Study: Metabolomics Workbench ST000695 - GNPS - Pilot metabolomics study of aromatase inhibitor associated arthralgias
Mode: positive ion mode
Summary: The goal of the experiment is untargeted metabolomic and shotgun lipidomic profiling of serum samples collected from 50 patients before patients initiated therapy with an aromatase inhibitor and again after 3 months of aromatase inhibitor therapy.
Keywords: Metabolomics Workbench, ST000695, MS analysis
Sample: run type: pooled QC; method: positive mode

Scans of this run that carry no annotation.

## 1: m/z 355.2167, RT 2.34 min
productMz: [295.1946, 296.1981, 313.2066, 331.2187, 338.3414, 355.2169]
height: [1000, 22, 417, 59, 29, 127]

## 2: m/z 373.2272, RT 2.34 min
productMz: [123.1146, 172.9895, 179.1826, 246.2274, 263.2224, 263.2378, 264.2408, 295.1968, 313.2090, 315.1642, 338.2722, 350.1928, 355.2128, 355.2257, 356.0997, 356.2941, 356.3375]
height: [116, 37, 37, 240, 23, 90, 223, 1000, 569, 49, 256, 26, 180, 26, 105, 184, 52]

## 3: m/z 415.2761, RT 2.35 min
productMz: [119.0860, 295.1949, 313.2065, 331.2151, 355.2164, 373.2274, 415.2806]
height: [64, 1000, 461, 51, 309, 76, 212]

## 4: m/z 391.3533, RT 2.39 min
productMz: [59.0624, 67.0587, 81.0690, 95.0844, 113.1320, 116.9667, 117.9709, 121.0286, 148.0612, 149.0234, 167.0329, 195.0318, 197.0413, 197.1150, 279.1569, 328.2712, 331.1825, 356.2041, 356.2339, 356.2885, 374.2567, 391.3570]
height: [358, 23, 26, 49, 28, 39, 26, 55, 26, 720, 98, 33, 60, 40, 113, 26, 52, 81, 27, 67, 110, 1000]

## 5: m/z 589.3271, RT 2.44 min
productMz: [59.0623, 589.3268]
height: [119, 1000]

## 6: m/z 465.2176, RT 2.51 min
productMz: [119.0845, 197.0718, 220.1251, 223.1464, 235.1495, 236.1127, 237.1663, 281.1098, 299.1197, 331.1460, 405.2297, 465.2224]
height: [46, 30, 251, 182, 1000, 49, 205, 107, 83, 653, 43, 115]

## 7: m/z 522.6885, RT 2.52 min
productMz: [104.1079, 125.0025, 184.0732, 328.3162, 459.2177, 500.7930, 504.3461, 504.3986]
height: [210, 118, 1000, 95, 200, 131, 784, 157]

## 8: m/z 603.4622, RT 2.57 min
productMz: [320.1954, 321.2113, 339.2215, 357.2227, 546.3471, 603.4678]
height: [35, 1000, 307, 22, 23, 774]

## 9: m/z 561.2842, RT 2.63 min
productMz: [59.0629, 195.0347, 321.2216, 321.2442, 441.1566, 479.2062, 501.1785, 501.2730, 561.2855]
height: [101, 12, 5, 11, 10, 7, 12, 17, 1000]

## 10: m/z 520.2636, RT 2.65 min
productMz: [147.0211, 184.0719, 241.0649, 321.0292, 377.0930, 433.1542, 447.1744, 503.2340, 520.2617]
height: [86, 21, 27, 282, 799, 312, 38, 1000, 201]

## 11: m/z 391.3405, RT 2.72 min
productMz: [57.0741, 89.0551, 89.0602, 89.0650, 107.0714, 133.0883, 149.0240, 167.0360, 177.1092, 195.1270, 222.7895, 222.8948, 227.1756, 251.0453, 373.2810, 391.3455]
height: [65, 27, 27, 204, 135, 417, 771, 168, 77, 1000, 129, 129, 218, 46, 167, 637]

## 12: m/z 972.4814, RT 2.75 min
productMz: [581.2445, 637.3072, 654.3335, 972.4852]
height: [140, 1000, 246, 188]

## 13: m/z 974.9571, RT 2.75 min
productMz: [525.1797, 581.2461, 582.2438, 583.2527, 637.3055, 638.3088, 639.3140, 640.3172, 641.3203, 654.3325, 655.3399, 656.3388, 657.3431, 659.2878, 966.4589, 974.9658]
height: [27, 171, 61, 45, 1000, 307, 248, 102, 38, 162, 75, 58, 33, 603, 31, 645]

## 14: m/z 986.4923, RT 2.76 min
productMz: [581.2442, 637.3058, 639.3163, 654.3268, 659.2846, 659.3162, 660.2842, 675.2615, 676.2748, 677.2858, 680.1677, 682.3629, 683.3686, 986.5048]
height: [144, 1000, 21, 186, 81, 28, 54, 123, 28, 26, 33, 802, 29, 315]

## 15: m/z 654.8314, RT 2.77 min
productMz: [337.0254, 393.0880, 469.1186, 525.1818, 581.2432, 582.2501, 637.3051, 638.3130]
height: [87, 85, 52, 254, 803, 67, 1000, 200]

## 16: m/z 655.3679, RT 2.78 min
productMz: [337.0251, 393.0882, 394.0915, 525.1813, 526.1855, 581.2447, 582.2466, 637.3073, 638.3082, 639.3184]
height: [28, 30, 22, 58, 120, 147, 374, 117, 1000, 26]

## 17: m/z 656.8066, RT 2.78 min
productMz: [526.1862, 527.1890, 581.2433, 582.2462, 583.2516, 637.3069, 638.3096, 639.3148, 654.3353, 656.8133]
height: [45, 89, 61, 102, 372, 160, 32, 1000, 22, 39]

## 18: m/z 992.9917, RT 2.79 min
productMz: [355.3424, 581.2427, 581.2601, 637.3087, 638.3069, 654.3309, 695.3602, 736.3979, 932.5070, 992.9879]
height: [21, 94, 99, 1000, 101, 232, 710, 27, 20, 23]

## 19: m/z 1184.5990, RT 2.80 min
productMz: [119.0853, 397.2037, 411.1815, 531.2767, 548.3018, 637.3082, 654.3328, 1184.6036]
height: [23, 46, 24, 1000, 72, 134, 49, 402]

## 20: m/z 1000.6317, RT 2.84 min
productMz: [151.0960, 347.3169, 364.3430, 637.3027, 654.3195, 1000.6452]
height: [369, 462, 1000, 71, 25, 512]

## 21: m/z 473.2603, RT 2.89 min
productMz: [59.0631, 59.0705, 116.9695, 145.1028, 195.0365, 279.0926, 473.2641]
height: [185, 30, 9, 11, 128, 124, 1000]

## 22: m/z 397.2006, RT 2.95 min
productMz: [119.0861, 133.0632, 135.0844, 149.0246, 150.0258, 216.9527, 216.9611, 250.0811, 256.9626, 262.1556, 263.1296, 274.9804, 276.9308, 277.0354, 295.0396, 336.9617, 337.0786, 355.2075, 379.2993, 380.2141, 380.2816, 397.2017]
height: [509, 159, 50, 203, 131, 77, 28, 25, 125, 30, 161, 40, 27, 69, 74, 74, 39, 71, 120, 154, 47, 1000]

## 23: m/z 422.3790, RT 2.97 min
productMz: [71.0880, 89.0613, 116.9687, 127.1099, 133.0878, 149.0308, 151.0971, 195.0362, 213.2228, 301.2744, 319.2854, 321.2162, 327.0367, 387.3213, 405.3566, 422.3839]
height: [22, 95, 26, 23, 49, 25, 204, 133, 32, 48, 1000, 41, 42, 31, 346, 327]

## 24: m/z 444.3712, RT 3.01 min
productMz: [59.0629, 83.0870, 97.1047, 109.0999, 123.1175, 133.0835, 199.0703, 279.2302, 281.2515, 299.1584, 315.1832, 317.2704, 347.3168, 363.3607, 381.3813, 399.2509, 408.3926, 409.2861, 409.3709, 426.4072, 427.2470, 427.3100]
height: [1000, 21, 23, 24, 38, 27, 33, 58, 251, 40, 164, 103, 193, 154, 225, 368, 303, 93, 210, 48, 167, 655]

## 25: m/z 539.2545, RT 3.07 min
productMz: [91.0546, 107.0478, 107.0543, 131.0858, 159.0812, 175.0172, 184.0742, 185.0753, 231.0803, 253.1275, 283.0524, 479.2239, 483.1846, 483.2146, 504.4174, 521.3600, 521.3857, 522.4261, 539.2596]
height: [19, 30, 58, 229, 449, 143, 245, 26, 89, 62, 65, 64, 128, 64, 22, 67, 133, 111, 1000]

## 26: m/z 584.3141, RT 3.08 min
productMz: [79.0543, 107.0536, 133.0839, 144.0570, 159.0780, 195.0362, 196.0338, 220.1750, 253.1357, 287.1392, 371.2191, 371.2376, 373.0882, 483.1975, 539.2552, 539.2845, 549.4799, 584.3135]
height: [16, 20, 20, 28, 209, 33, 54, 43, 40, 20, 34, 19, 75, 26, 694, 95, 27, 1000]

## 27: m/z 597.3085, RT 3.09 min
productMz: [59.0629, 151.1114, 195.0350, 245.2312, 279.2307, 281.2454, 281.2601, 317.2650, 429.3886, 455.1307, 537.2734, 544.4807, 561.4792, 562.4813, 562.5026, 580.4957, 595.4760, 597.3100]
height: [118, 5, 5, 6, 9, 23, 15, 15, 8, 23, 59, 50, 19, 68, 35, 23, 7, 1000]

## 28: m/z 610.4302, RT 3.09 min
productMz: [151.0745, 175.0737, 194.0664, 247.0957, 291.0838, 355.0662, 417.3723, 434.3725, 441.3630, 482.3805, 557.3831, 575.3881, 575.4727, 575.5004, 593.3977, 593.4617, 610.4324]
height: [365, 41, 18, 20, 36, 32, 811, 40, 36, 120, 234, 43, 33, 25, 66, 51, 1000]

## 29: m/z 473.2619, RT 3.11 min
productMz: [59.0620, 88.0748, 195.0354, 279.0954, 473.2642]
height: [263, 52, 123, 26, 1000]

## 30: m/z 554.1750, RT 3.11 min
productMz: [73.0476, 207.0314, 223.0622, 225.0401, 248.9942, 267.0000, 268.9751, 281.0493, 285.0133, 297.0806, 299.0648, 341.0176, 355.0694, 371.1007, 415.0261, 419.1852, 420.1908, 429.1068, 445.1260, 519.1431, 537.1467, 554.1729]
height: [37, 50, 237, 48, 22, 178, 55, 259, 77, 86, 60, 24, 653, 1000, 22, 62, 40, 22, 29, 29, 80, 217]

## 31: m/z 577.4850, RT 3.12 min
productMz: [119.0853, 120.0886, 129.0504, 133.0630, 263.1290, 264.1293, 307.1213, 308.1169, 397.2094, 398.2059, 411.1788, 412.1865, 531.2665, 532.2787, 559.4681]
height: [221, 82, 22, 29, 99, 56, 21, 26, 31, 74, 25, 45, 53, 1000, 90]

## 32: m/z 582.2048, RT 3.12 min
productMz: [116.9678, 195.0361, 196.0413, 197.0451, 283.2712, 524.3857, 582.2043]
height: [84, 150, 199, 18, 44, 119, 1000]

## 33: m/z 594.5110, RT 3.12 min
productMz: [133.1050, 195.0373, 279.2293, 279.2436, 319.2547, 389.3897, 391.3541, 405.3788, 435.3521, 477.4124, 513.4583, 533.3110, 541.4661, 559.4742, 577.4820, 594.5051]
height: [44, 20, 65, 30, 26, 89, 68, 84, 53, 24, 57, 33, 225, 1000, 497, 74]

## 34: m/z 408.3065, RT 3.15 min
productMz: [81.0191, 94.0273, 136.0744, 149.0217, 150.0867, 164.1060, 178.1245, 192.1360, 195.1211, 206.1519, 221.1754, 222.1827, 236.1658, 248.1676, 250.1788, 266.1720, 355.2870, 362.3040, 391.2892, 391.3554, 406.2943, 408.3101]
height: [144, 66, 55, 45, 52, 64, 57, 67, 55, 139, 610, 101, 38, 118, 1000, 358, 108, 167, 122, 89, 254, 918]

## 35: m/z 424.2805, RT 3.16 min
productMz: [59.0544, 96.9902, 113.1349, 133.0837, 149.0248, 230.2573, 237.1512, 239.1478, 266.1579, 406.3173, 407.3350, 422.2567, 424.2808]
height: [26, 20, 7, 20, 67, 10, 273, 168, 144, 41, 144, 84, 1000]

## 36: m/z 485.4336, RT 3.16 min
productMz: [100.1108, 324.2277, 485.4338]
height: [825, 54, 1000]

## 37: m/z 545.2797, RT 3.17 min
productMz: [165.0340, 183.0410, 229.0026, 321.2422, 379.1070, 435.1693, 545.2803]
height: [49, 132, 277, 41, 120, 1000, 405]

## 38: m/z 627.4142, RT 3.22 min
productMz: [166.0943, 203.1433, 217.0164, 219.1743, 432.4021, 433.3942, 434.4018, 567.3813, 610.3881, 610.4323, 610.4686, 627.4183]
height: [29, 20, 34, 985, 58, 95, 99, 36, 43, 25, 20, 1000]

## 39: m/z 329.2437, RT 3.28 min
productMz: [98.9849, 269.9796, 329.2436]
height: [33, 73, 1000]

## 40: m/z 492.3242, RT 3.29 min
productMz: [86.1001, 95.0869, 124.9908, 125.0058, 163.0148, 251.0466, 307.1071, 363.1697, 363.1938, 399.0535, 419.2117, 419.2361, 433.2718, 475.2994, 475.3214]
height: [154, 36, 41, 69, 79, 441, 588, 811, 106, 74, 25, 408, 179, 1000, 80]

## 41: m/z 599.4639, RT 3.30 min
productMz: [163.1089, 204.1485, 219.1742, 220.1774, 221.1808, 314.9937, 457.3225, 528.4971, 539.2352, 546.4966, 564.4995, 564.5123, 581.4556, 582.3890, 582.5110, 599.4590]
height: [12, 11, 535, 502, 241, 16, 19, 20, 18, 58, 28, 18, 21, 72, 16, 1000]

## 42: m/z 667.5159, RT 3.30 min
productMz: [309.2121, 323.2277, 327.2210, 341.2375, 383.2506, 607.5012, 625.4999, 625.5258, 626.1116, 650.3243, 667.5190]
height: [111, 349, 37, 182, 42, 448, 36, 12, 18, 27, 1000]

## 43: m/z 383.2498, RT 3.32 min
productMz: [81.0696, 133.0973, 322.2065, 323.2273, 341.2363, 359.2502, 365.3069, 383.2546]
height: [25, 25, 32, 1000, 425, 26, 30, 364]

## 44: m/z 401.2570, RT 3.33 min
productMz: [59.0653, 172.9953, 200.0908, 289.0557, 289.0739, 301.1364, 312.2978, 323.2270, 341.0977, 341.2424, 343.1920, 360.2171, 383.3231, 383.3394, 401.2528]
height: [185, 158, 170, 614, 351, 313, 585, 324, 1000, 500, 780, 228, 471, 236, 783]

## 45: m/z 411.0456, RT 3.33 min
productMz: [149.0234, 150.0273, 195.0384, 217.0166, 280.1572, 329.2403, 351.3098, 411.0504]
height: [117, 46, 31, 1000, 22, 24, 145, 295]

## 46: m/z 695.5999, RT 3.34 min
productMz: [59.0643, 217.0184, 350.3068, 351.3072, 411.0433, 501.3883, 517.2543, 635.4532, 642.3148, 695.6016]
height: [98, 77, 71, 1000, 206, 23, 31, 130, 34, 519]

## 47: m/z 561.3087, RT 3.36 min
productMz: [59.0669, 217.0188, 235.0273, 309.2161, 367.2501, 367.2875, 501.2743, 519.2935]
height: [55, 1000, 55, 21, 46, 80, 80, 217]

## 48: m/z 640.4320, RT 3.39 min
productMz: [59.0625, 60.0654, 60.0713, 315.2518, 415.2699, 446.2449, 520.2563, 580.1922, 587.4574, 638.4447, 640.4313]
height: [132, 18, 8, 18, 7, 14, 31, 8, 16, 26, 1000]

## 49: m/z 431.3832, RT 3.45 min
productMz: [116.9676, 134.9784, 161.0341, 163.1485, 175.1491, 181.1623, 193.1562, 195.0366, 198.1866, 209.1796, 211.1754, 226.1798, 227.1609, 228.1970, 229.2369, 237.0846, 244.1950, 245.1849, 311.2835, 312.3003, 355.0650, 431.3823]
height: [95, 58, 22, 77, 67, 49, 43, 419, 40, 26, 30, 21, 27, 186, 31, 724, 100, 66, 43, 34, 20, 1000]

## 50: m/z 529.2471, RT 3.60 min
productMz: [59.0647, 113.0954, 147.0188, 195.0366, 196.0409, 322.8491, 397.3912, 417.1609]
height: [90, 1000, 48, 250, 63, 121, 536, 503]

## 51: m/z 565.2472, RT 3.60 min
productMz: [59.0620, 116.9693, 175.0161, 184.8499, 195.0359, 215.1490, 223.0504, 239.0461, 268.9546, 279.1155, 328.9992, 329.0115, 371.0588, 377.0966, 453.1237, 509.1619, 509.1937, 547.4486, 565.2482]
height: [52, 21, 25, 26, 265, 75, 168, 20, 32, 62, 87, 47, 631, 62, 144, 101, 377, 45, 1000]

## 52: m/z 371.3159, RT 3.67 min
productMz: [59.0615, 111.0483, 116.9705, 148.8909, 184.8567, 195.0337, 232.9883, 241.1871, 251.0023, 268.2601, 268.9563, 274.8896, 293.0018, 310.9951, 329.0203, 353.0385, 354.3444, 354.3664]
height: [416, 62, 342, 54, 101, 1000, 45, 92, 23, 57, 146, 98, 275, 226, 179, 28, 84, 84]

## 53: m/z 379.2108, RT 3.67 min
productMz: [95.0847, 101.0597, 149.0189, 154.9269, 165.1253, 172.9433, 195.0350, 214.9529, 215.1986, 232.9683, 251.2008, 256.9717, 258.9664, 275.0090, 318.9734, 319.0004, 326.2350, 344.2394, 362.2492, 362.2670, 362.3525, 379.2086]
height: [78, 67, 604, 50, 52, 132, 112, 378, 147, 123, 313, 107, 259, 133, 108, 108, 949, 323, 1000, 268, 76, 78]

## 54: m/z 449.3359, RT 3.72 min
productMz: [59.0633, 79.0575, 95.0853, 116.9668, 170.9122, 195.0338, 199.1744, 254.9992, 279.2317, 297.2447, 302.1605, 328.9293, 330.9327, 348.3176, 372.9684, 393.0858, 393.1082, 431.0294, 431.0874, 431.3914, 449.3403]
height: [656, 17, 14, 31, 19, 60, 20, 30, 96, 16, 33, 35, 26, 27, 18, 19, 94, 69, 30, 30, 1000]

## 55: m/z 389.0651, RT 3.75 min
productMz: [116.9681, 134.9788, 152.9883, 195.0360, 371.0553, 389.0624]
height: [271, 36, 26, 1000, 235, 75]

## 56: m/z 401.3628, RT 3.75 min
productMz: [59.0617, 67.0568, 81.0756, 109.1021, 127.1132, 151.1106, 177.1236, 239.2359, 239.2429, 255.2740, 257.1818, 281.0411, 289.0609, 289.0717, 301.1405, 341.1043, 365.3386, 383.3485, 384.3178, 384.3427, 401.3677]
height: [37, 105, 45, 1000, 192, 25, 34, 48, 24, 33, 25, 26, 38, 140, 36, 28, 614, 861, 20, 40, 195]

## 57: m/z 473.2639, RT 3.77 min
productMz: [59.0637, 59.0705, 116.9700, 195.0349, 279.0914, 473.2634]
height: [145, 24, 32, 171, 53, 1000]

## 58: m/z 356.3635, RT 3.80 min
productMz: [59.0627, 161.0924, 177.0926, 227.1264, 232.9710, 249.1800, 253.1472, 298.3074, 321.1585, 321.1838, 339.1724, 339.3361, 356.3643]
height: [1000, 27, 65, 22, 25, 107, 113, 203, 74, 65, 85, 129, 376]

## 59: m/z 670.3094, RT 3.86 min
productMz: [409.0671, 541.1548, 597.2122, 597.3110, 652.3651, 653.2794, 653.3590, 670.3154]
height: [30, 107, 237, 26, 34, 1000, 114, 171]

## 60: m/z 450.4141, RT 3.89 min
productMz: [59.0618, 71.0883, 85.1026, 89.0618, 133.0852, 151.0955, 155.0737, 195.0345, 341.0529, 347.3169, 409.2998, 415.3549, 433.2046, 433.3761, 433.3953, 450.4152]
height: [62, 22, 27, 75, 47, 165, 61, 24, 42, 1000, 38, 96, 273, 124, 149, 369]

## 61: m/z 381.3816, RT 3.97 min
productMz: [101.0597, 109.1002, 149.0240, 172.9434, 172.9531, 187.0990, 214.9912, 218.9865, 258.9775, 260.9655, 278.9717, 319.3052, 320.9984, 321.1805, 321.2096, 336.3297, 363.2762, 381.3813]
height: [35, 48, 28, 129, 25, 31, 135, 17, 74, 130, 38, 41, 21, 62, 83, 42, 22, 1000]

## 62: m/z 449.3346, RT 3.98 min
productMz: [59.0623, 116.9656, 243.0220, 292.9924, 413.3789, 417.3425, 431.0342, 449.3378]
height: [490, 47, 17, 74, 44, 44, 67, 1000]

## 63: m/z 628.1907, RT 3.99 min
productMz: [207.0283, 223.0634, 225.0406, 241.0739, 266.9986, 281.0502, 285.0122, 297.0826, 299.0602, 341.0182, 355.0701, 359.0278, 371.0995, 429.0865, 445.1190, 593.1665, 611.1595, 628.1946]
height: [39, 214, 28, 32, 125, 131, 40, 56, 36, 145, 772, 32, 1000, 143, 234, 60, 25, 555]
